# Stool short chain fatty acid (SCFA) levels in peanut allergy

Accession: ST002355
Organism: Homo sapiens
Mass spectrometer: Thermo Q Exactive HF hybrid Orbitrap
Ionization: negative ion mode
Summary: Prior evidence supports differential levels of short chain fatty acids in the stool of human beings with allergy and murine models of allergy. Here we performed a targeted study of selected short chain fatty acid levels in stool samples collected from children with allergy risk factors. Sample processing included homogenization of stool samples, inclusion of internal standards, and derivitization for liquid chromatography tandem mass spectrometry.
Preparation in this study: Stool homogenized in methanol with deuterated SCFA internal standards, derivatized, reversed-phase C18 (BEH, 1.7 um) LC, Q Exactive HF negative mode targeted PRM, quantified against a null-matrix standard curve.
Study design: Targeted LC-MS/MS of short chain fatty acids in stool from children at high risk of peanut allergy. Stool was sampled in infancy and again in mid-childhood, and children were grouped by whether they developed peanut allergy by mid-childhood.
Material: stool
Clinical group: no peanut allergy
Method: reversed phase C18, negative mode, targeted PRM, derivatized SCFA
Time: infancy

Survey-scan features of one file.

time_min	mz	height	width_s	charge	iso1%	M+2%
5.82	248.8871	8.8e3	3	-	-	-
5.82	321.9039	8.0e3	11	-	-	-
5.82	198.1288	7.1e3	2	-	-	-
5.82	267.0465	6.9e3	7	-	-	-
5.82	321.1207	9.2e3	2	-	-	-
5.82	322.8871	7.9e3	11	-	-	-
5.82	228.9602	7.4e3	5	-	-	-
5.83	220.0614	1.9e4	3	-	-	-
5.83	301.0308	1.5e4	4	-	-	-
5.83	296.0889	7.5e3	3	-	-	-
5.83	257.0644	7.3e3	3	-	-	-
5.83	187.0139	6.5e3	4	-	-	-
5.83	207.9840	5.7e3	5	-	-	-
5.83	248.9000	1.2e4	22	-	-	-
5.83	182.9767	1.2e4	140	-	-	-
5.83	308.1472	9.4e3	2	-	-	-
5.83	174.9965	7.9e3	3	-	-	-
5.83	309.8567	7.0e3	35	-	-	-
5.83	377.8674	6.6e3	3	-	-	-
5.83	271.0649	6.2e3	15	-	-	-
5.83	159.9645	5.8e3	24	-	-	-
5.83	390.9018	5.7e3	5	-	-	-
5.83	160.9819	5.3e3	2	-	-	-
5.84	300.9025	1.7e4	138	-	-	-
5.84	223.0916	6.7e3	26	-	-	-
5.84	309.8703	1.3e4	50	-	-	-
5.84	433.8713	1.3e4	37	-	-	-
5.84	399.9202	1.2e4	25	-	-	-
5.84	277.0944	1.0e4	2	-	-	-
5.84	222.9155	9.8e3	19	-	-	-
5.84	291.8654	7.5e3	22	-	-	-
5.84	267.8871	6.7e3	20	-	-	-
5.84	468.8972	6.7e3	9	-	-	-
5.84	208.9605	5.4e3	3	-	-	-
5.84	223.0141	4.4e3	2	-	-	-
5.85	189.0764	1.2e4	3	-	-	-
5.85	191.9314	7.8e3	30	-	-	-
5.85	355.9840	7.8e3	2	-	-	-
5.85	350.8586	7.6e3	4	-	-	-
5.85	222.9060	7.4e3	8	-	-	-
5.85	174.0014	6.8e3	43	-	-	-
5.85	163.0393	6.7e3	17	-	-	-
5.85	323.9095	6.6e3	9	-	-	-
5.85	150.9460	6.1e3	65	-	-	-
5.85	332.9324	5.7e3	11	-	-	-
5.85	184.8950	5.3e3	3	-	-	-
5.85	244.9603	5.3e3	5	-	-	-
5.85	235.9624	5.0e3	2	-	-	-
5.85	356.9244	5.0e3	2	-	-	-
5.85	291.8748	7.0e3	6	-	-	-
5.85	214.1073	5.5e3	2	-	-	-
5.85	316.8747	5.4e3	6	-	-	-
5.85	324.8825	5.2e3	35	-	-	-
5.85	342.8251	5.0e3	4	-	-	-
5.85	248.8907	4.2e3	1	-	-	-
5.85	259.9096	4.0e3	4	-	-	-
5.86	198.9223	1.6e4	137	-	-	-
5.86	309.8798	1.2e4	65	-	-	-
5.86	225.9155	6.5e3	63	-	-	-
5.86	319.9839	5.4e3	8	-	-	-
5.86	298.9425	4.3e3	7	-	-	-
5.87	197.1256	1.3e4	2	-	-	-
5.87	273.9186	1.2e4	45	-	-	-
5.87	187.9413	9.7e3	65	-	-	-
5.87	421.2272	4.6e3	3	-	-	-
5.87	366.2038	7.8e3	2	-	-	-
5.87	340.8865	4.9e3	28	-	-	-
5.87	209.0757	3.9e3	3	-	-	-
5.87	204.9365	3.9e3	3	-	-	-
5.87	303.9323	3.7e3	2	-	-	-
5.88	320.9039	6.9e3	64	-	-	-
5.88	181.0156	5.5e3	3	-	-	-
5.88	280.9196	5.2e3	60	-	-	-
5.88	160.9146	4.0e3	2	-	-	-
5.88	174.9962	7.0e3	3	-	-	-
5.88	249.0298	4.7e3	5	-	-	-
5.89	293.8851	1.5e4	65	-	-	-
5.89	375.8441	5.4e3	58	-	-	-
5.89	156.9867	4.5e3	4	-	-	-
5.89	249.9188	4.5e3	4	-	-	-
5.89	194.9366	4.2e3	3	-	-	-
5.89	278.9216	1.0e4	41	-	-	-
5.89	376.9040	4.4e3	3	-	-	-
5.89	181.9168	4.4e3	5	-	-	-
5.89	327.8596	3.9e3	2	-	-	-
5.90	297.9009	8.1e3	54	-	-	-
5.90	443.0275	7.3e3	3	-	-	-
5.90	217.1079	4.7e3	5	-	-	-
5.90	194.9882	4.3e3	2	-	-	-
5.90	328.8946	3.8e3	3	-	-	-
5.90	397.0217	6.8e3	3	-	-	-
5.90	465.0093	5.7e3	4	-	-	-
5.90	351.9957	4.6e3	2	-	-	-
5.91	339.9087	9.0e3	20	-	-	-
5.91	488.8292	6.9e3	19	-	-	-
5.91	350.0668	6.1e3	3	-	-	-
5.91	314.8511	5.1e3	34	-	-	-
5.91	218.9701	4.6e3	7	-	-	-
5.91	261.8926	4.0e3	6	-	-	-
5.91	178.8148	1.4e4	98	-	-	-
5.91	267.9090	1.3e4	64	-	-	-
5.91	348.9900	1.2e4	4	-	-	-
5.91	259.0139	7.8e3	11	-	-	-
5.91	315.8641	5.4e3	17	-	-	-
5.91	186.8875	4.2e3	3	-	-	-
5.91	339.1004	4.1e3	3	-	-	-
5.91	180.8127	4.0e3	4	-	-	-
5.91	159.8686	3.8e3	7	-	-	-
5.92	253.0962	1.0e4	4	-	-	-
5.92	150.9820	9.6e3	47	-	-	-
5.92	275.9064	8.7e3	60	-	-	-
5.92	388.0744	6.7e3	3	-	-	-
5.92	189.8885	4.5e3	41	-	-	-
5.92	187.0607	4.4e3	4	-	-	-
5.92	248.8909	4.2e3	2	-	-	-
5.92	237.9076	4.1e3	15	-	-	-
5.92	350.9877	9.4e3	4	-	-	-
5.92	350.0763	7.0e3	3	-	-	-
5.92	161.8933	6.7e3	13	-	-	-
5.92	355.8938	4.2e3	22	-	-	-
5.92	314.8742	3.8e3	4	-	-	-
5.92	208.9606	3.7e3	2	-	-	-
5.93	395.9089	4.4e3	5	-	-	-
5.93	271.9246	4.3e3	2	-	-	-
5.93	349.9979	6.4e3	3	-	-	-
5.93	294.0736	6.3e3	3	-	-	-
5.93	275.9940	4.3e3	3	-	-	-
5.93	398.8870	4.2e3	9	-	-	-
5.94	235.9902	9.6e3	4	-	-	-
5.94	287.9060	9.3e3	66	-	-	-
5.94	174.9964	7.4e3	5	-	-	-
5.94	172.9290	5.7e3	11	-	-	-
5.94	207.9840	5.2e3	24	-	-	-
5.94	180.9230	1.2e4	36	-	-	-
5.94	181.0156	5.6e3	5	-	-	-
5.94	192.8899	4.7e3	50	-	-	-
5.94	163.8966	4.2e3	6	-	-	-
5.94	402.8993	4.2e3	3	-	-	-
5.94	160.8413	3.8e3	2	-	-	-
5.94	234.9342	5.1e3	6	-	-	-
5.94	408.0667	5.1e3	2	-	-	-
5.94	411.8552	5.0e3	13	-	-	-
5.94	245.1031	5.0e3	12	-	-	-
5.94	198.1131	4.9e3	10	-	-	-
5.94	210.9497	4.0e3	16	-	-	-
5.95	187.8883	7.7e3	54	-	-	-
5.95	387.1150	3.7e3	5	-	-	-
5.95	363.8698	6.1e3	9	-	-	-
5.95	241.9137	3.8e3	4	-	-	-
5.96	158.8923	6.3e3	28	-	-	-
5.96	255.8819	4.7e3	6	-	-	-
5.96	325.1846	4.2e3	6	-	-	-
5.96	194.9882	4.1e3	13	-	-	-
5.96	356.8882	4.0e3	8	-	-	-
5.96	304.9179	7.3e3	17	-	-	-
5.96	276.9223	4.1e3	9	-	-	-
5.96	274.9606	3.9e3	2	-	-	-
5.97	217.8653	1.1e4	62	-	-	-
5.97	202.9180	7.6e3	61	-	-	-
5.97	226.9005	3.8e3	9	-	-	-
5.97	298.8877	3.8e3	1	-	-	-
5.98	291.0738	1.1e4	3	-	-	-
5.98	409.0771	9.3e3	3	-	-	-
5.98	388.8917	5.7e3	63	-	-	-
5.98	354.8959	4.0e3	3	-	-	-
5.98	337.0795	1.1e4	3	-	-	-
5.98	189.1319	4.6e3	2	-	-	-
5.98	387.0952	2.1e4	4	1	24	-
5.98	455.0827	1.6e4	3	1	27	-
5.98	200.9971	1.6e4	3	-	-	-
5.98	207.8364	1.4e4	61	-	-	-
5.98	405.0669	1.3e4	3	-	-	-
5.98	377.0664	6.6e3	3	-	-	-
5.98	236.9122	5.6e3	45	-	-	-
5.98	176.8835	4.1e3	2	-	-	-
5.98	316.8971	4.0e3	6	-	-	-
5.99	196.9464	1.4e4	1	-	-	-
5.99	265.8901	1.3e4	67	-	-	-
5.99	244.9604	4.9e3	14	-	-	-
5.99	173.1177	4.1e3	2	-	-	-
5.99	205.8394	1.3e4	62	-	-	-
5.99	171.0194	4.0e3	5	-	-	-
6.00	209.8335	6.1e3	38	-	-	-
6.00	235.9903	9.2e3	5	-	-	-
6.00	337.8893	6.4e3	57	-	-	-
6.00	437.8489	5.5e3	13	-	-	-
6.00	172.9819	4.7e3	20	-	-	-
6.00	333.0185	4.4e3	4	-	-	-
6.00	162.8383	4.1e3	2	-	-	-
6.00	420.8601	3.9e3	7	-	-	-
6.00	433.8371	3.9e3	4	-	-	-
6.01	316.9063	7.9e3	60	-	-	-
6.01	321.9428	7.0e3	40	-	-	-
6.01	174.9963	6.9e3	3	-	-	-
6.01	298.9430	4.3e3	5	-	-	-
6.01	155.9307	4.2e3	15	-	-	-
6.01	254.9058	4.0e3	7	-	-	-
6.01	316.8749	3.8e3	1	-	-	-
6.01	328.8947	4.4e3	16	-	-	-
6.01	377.8443	3.8e3	7	-	-	-
6.02	166.9261	7.4e3	10	-	-	-
6.02	295.8820	5.0e3	58	-	-	-
6.03	215.8682	1.6e4	64	-	-	-
6.03	185.9156	6.4e3	21	-	-	-
6.03	230.8999	5.8e3	63	-	-	-
6.03	321.9119	4.2e3	6	-	-	-
6.03	241.9137	3.8e3	3	-	-	-
6.03	196.9464	1.4e4	2	-	-	-
6.03	294.9856	5.4e3	50	-	-	-
6.04	360.1319	1.0e4	3	-	-	-
6.04	398.0822	6.8e3	4	-	-	-
6.04	156.9868	4.6e3	14	-	-	-
6.04	319.8879	4.3e3	2	-	-	-
6.04	244.1543	3.7e3	5	-	-	-
6.04	335.1002	5.3e3	3	-	-	-
6.04	332.9325	4.1e3	7	-	-	-
6.05	222.8991	5.7e3	32	-	-	-
6.05	219.9310	5.1e3	12	-	-	-
6.05	214.1073	4.5e3	17	-	-	-
6.05	464.8792	3.9e3	7	-	-	-
6.05	257.1032	3.7e3	1	-	-	-
6.05	199.9209	1.6e4	68	-	-	-
6.05	284.0891	5.3e3	3	-	-	-
6.05	357.0845	5.6e3	2	-	-	-
6.06	250.9647	1.2e4	133	-	-	-
6.06	181.0156	6.4e3	9	-	-	-
6.06	249.0300	6.3e3	6	-	-	-
6.06	348.9544	5.4e3	30	-	-	-
6.06	319.9839	5.2e3	29	-	-	-
6.06	390.9020	4.9e3	6	-	-	-
6.06	186.8875	4.1e3	10	-	-	-
6.06	189.9206	4.1e3	15	-	-	-
6.06	235.9903	9.5e3	3	-	-	-
6.06	359.8530	4.6e3	2	-	-	-
6.06	159.8686	4.3e3	19	-	-	-
6.06	294.0348	3.9e3	4	-	-	-
6.06	154.9457	3.9e3	13	-	-	-
6.07	207.9185	6.3e3	15	-	-	-
6.07	160.9147	4.8e3	20	-	-	-
6.07	283.8563	4.6e3	21	-	-	-
6.07	161.0448	4.1e3	8	-	-	-
6.07	187.8731	4.3e3	2	-	-	-
6.07	489.8716	4.0e3	2	-	-	-
6.08	154.9228	1.5e4	138	-	-	-
6.08	393.8500	4.6e3	7	-	-	-
6.08	226.0696	4.1e3	8	-	-	-
6.08	334.8809	5.4e3	55	-	-	-
6.08	190.9041	4.6e3	15	-	-	-
6.08	275.9940	4.6e3	10	-	-	-
6.08	214.0331	4.5e3	6	-	-	-
6.08	363.8762	4.4e3	10	-	-	-
6.08	240.9941	1.1e4	3	-	-	-
6.08	341.9059	4.5e3	9	-	-	-
6.08	337.1159	4.4e3	2	-	-	-
6.08	430.9287	3.9e3	3	-	-	-
6.09	224.9130	4.8e3	61	-	-	-
6.09	173.1177	4.2e3	6	-	-	-
6.09	244.8882	3.9e3	24	-	-	-
6.10	308.9819	1.6e4	3	-	-	-
6.10	273.9236	5.8e3	62	-	-	-
6.10	301.9414	4.9e3	2	-	-	-
6.10	249.9188	4.1e3	8	-	-	-
6.10	198.9661	3.9e3	8	-	-	-
6.10	168.9803	3.8e3	7	-	-	-
6.11	314.0820	8.9e3	3	-	-	-
6.11	182.9211	7.4e3	45	-	-	-
6.11	249.0301	6.4e3	3	-	-	-
6.11	153.9960	6.2e3	3	-	-	-
6.11	193.9263	5.0e3	18	-	-	-
6.11	428.0749	4.9e3	2	-	-	-
6.11	369.9289	4.5e3	2	-	-	-
6.11	360.9747	4.1e3	3	-	-	-
6.11	283.0649	3.8e3	10	-	-	-
6.11	392.8468	3.8e3	3	-	-	-
6.12	254.9058	4.4e3	10	-	-	-
6.12	181.9169	4.5e3	51	-	-	-
6.12	334.0661	4.2e3	2	-	-	-
6.12	307.1052	3.8e3	1	-	-	-
6.12	157.8717	1.0e4	5	-	-	-
6.12	345.8645	5.6e3	44	-	-	-
6.12	356.8883	3.8e3	8	-	-	-
6.13	234.9342	5.4e3	52	-	-	-
6.13	218.9701	5.1e3	18	-	-	-
6.13	365.8894	4.4e3	4	-	-	-
6.14	196.9465	1.4e4	7	-	-	-
6.14	216.9370	8.3e3	64	-	-	-
6.14	369.9060	6.8e3	64	-	-	-
6.14	319.8880	5.2e3	8	-	-	-
6.14	215.0922	5.0e3	39	-	-	-
6.14	160.9820	4.7e3	5	-	-	-
6.14	227.0924	4.7e3	7	-	-	-
6.14	186.1130	4.6e3	24	-	-	-
6.15	213.9823	5.5e3	26	-	-	-
6.15	298.9426	4.8e3	3	-	-	-
6.15	421.1347	1.1e4	3	-	-	-
6.15	389.1239	8.3e3	3	-	-	-
6.15	166.9261	7.7e3	10	-	-	-
6.15	395.9090	3.8e3	19	-	-	-
6.16	416.1429	5.2e3	2	-	-	-
6.16	204.9663	4.0e3	9	-	-	-
6.16	249.0302	6.2e3	5	-	-	-
6.16	321.9119	4.1e3	6	-	-	-
6.16	283.9295	3.9e3	3	-	-	-
6.16	176.8835	3.8e3	4	-	-	-
6.16	324.0840	5.2e3	3	-	-	-
6.16	402.8992	4.9e3	14	-	-	-
6.16	225.0617	4.2e3	3	-	-	-
6.16	430.9287	4.1e3	8	-	-	-
6.17	154.0137	2.1e4	3	-	-	-
6.17	268.0077	8.5e3	3	-	-	-
6.17	300.9195	4.3e3	6	-	-	-
6.17	257.8193	4.1e3	13	-	-	-
6.17	315.8641	4.0e3	8	-	-	-
6.17	161.0448	3.8e3	2	-	-	-
6.17	169.8329	8.4e3	21	-	-	-
6.17	447.2065	4.2e3	2	-	-	-
6.18	256.9208	4.3e3	13	-	-	-
6.18	235.8632	7.4e3	2	-	-	-
6.18	211.0973	6.8e3	28	-	-	-
6.19	208.9606	4.1e3	13	-	-	-
6.19	196.9215	8.2e3	65	-	-	-
6.19	174.9962	7.4e3	8	-	-	-
6.20	198.1131	4.4e3	24	-	-	-
6.20	171.0193	4.1e3	8	-	-	-
6.20	246.1640	3.8e3	4	-	-	-
6.20	276.9224	4.0e3	9	-	-	-
6.21	241.1022	7.0e3	3	-	-	-
6.21	226.9006	4.5e3	11	-	-	-
6.21	355.0955	5.7e3	3	-	-	-
6.21	325.9067	4.4e3	5	-	-	-
6.21	457.0895	4.2e3	2	-	-	-
6.22	435.1072	1.3e4	3	-	-	-
6.22	389.1020	5.9e3	2	-	-	-
6.22	200.1288	4.4e3	15	-	-	-
6.22	289.8905	4.3e3	13	-	-	-
6.22	398.8871	3.9e3	18	-	-	-
6.22	271.0649	3.9e3	5	-	-	-
6.22	365.8894	5.5e3	2	-	-	-
6.22	244.9603	4.3e3	11	-	-	-
6.22	342.8251	4.1e3	2	-	-	-
6.22	295.0508	1.2e4	3	-	-	-
6.22	423.0081	4.9e3	2	-	-	-
6.22	156.9868	4.1e3	4	-	-	-
6.23	245.1031	4.9e3	30	-	-	-
6.23	157.8716	7.7e3	6	-	-	-
6.23	155.0705	3.8e3	13	-	-	-
6.24	249.0302	5.5e3	3	-	-	-
6.24	158.0144	4.6e3	3	-	-	-
6.24	274.9606	4.2e3	23	-	-	-
6.24	298.8876	4.0e3	5	-	-	-
6.24	306.0711	3.9e3	2	-	-	-
6.24	255.8222	4.3e3	7	-	-	-
6.24	298.9434	3.7e3	7	-	-	-
6.25	180.8121	4.2e3	3	-	-	-
6.25	194.9882	3.8e3	11	-	-	-
6.25	237.9076	3.7e3	8	-	-	-
6.26	355.9569	2.3e4	3	-	-	-
6.26	157.8717	9.8e3	3	-	-	-
6.26	354.9674	4.7e3	2	-	-	-
6.26	464.8790	4.1e3	6	-	-	-
6.26	210.9496	3.8e3	9	-	-	-
6.26	196.9465	1.6e4	12	-	-	-
6.26	325.0559	1.5e4	3	-	-	-
6.26	320.0640	1.1e4	3	-	-	-
6.26	235.8616	9.6e3	3	-	-	-
6.26	357.9544	5.6e3	3	-	-	-
6.26	261.1346	5.6e3	24	-	-	-
6.26	204.9366	4.3e3	23	-	-	-
6.26	263.1502	8.3e3	34	-	-	-
6.26	333.0185	3.7e3	11	-	-	-
6.27	155.0705	4.1e3	5	-	-	-
6.27	268.9073	3.7e3	11	-	-	-
6.27	213.9183	3.8e3	3	-	-	-
6.28	305.9180	6.2e3	64	-	-	-
6.28	328.8947	5.0e3	5	-	-	-
6.28	193.9263	4.4e3	11	-	-	-
6.28	235.9901	9.0e3	4	-	-	-
6.28	174.9964	7.1e3	4	-	-	-
6.28	200.1288	4.3e3	5	-	-	-
6.29	249.0298	5.9e3	4	-	-	-
6.29	181.0157	5.7e3	6	-	-	-
6.29	401.0883	4.2e3	2	-	-	-
6.29	316.8750	3.7e3	17	-	-	-
6.29	342.8252	4.3e3	9	-	-	-
6.30	241.9137	4.1e3	8	-	-	-
6.31	248.8913	6.2e3	19	-	-	-
6.31	194.9461	4.3e3	12	-	-	-
6.31	398.0643	4.2e3	2	-	-	-
6.31	289.8905	3.8e3	4	-	-	-
6.31	236.7588	3.7e3	7	-	-	-
6.32	336.1681	4.4e3	2	-	-	-
6.32	278.1149	4.0e3	2	-	-	-
6.32	323.1001	8.6e3	2	-	-	-
6.33	300.9194	4.1e3	8	-	-	-
6.33	437.0929	3.9e3	2	-	-	-
6.33	284.1416	1.3e4	3	-	-	-
6.33	161.0448	3.9e3	5	-	-	-
6.33	395.9089	3.7e3	9	-	-	-
6.34	438.8743	4.5e3	5	-	-	-
6.34	401.0718	2.2e4	2	-	-	-
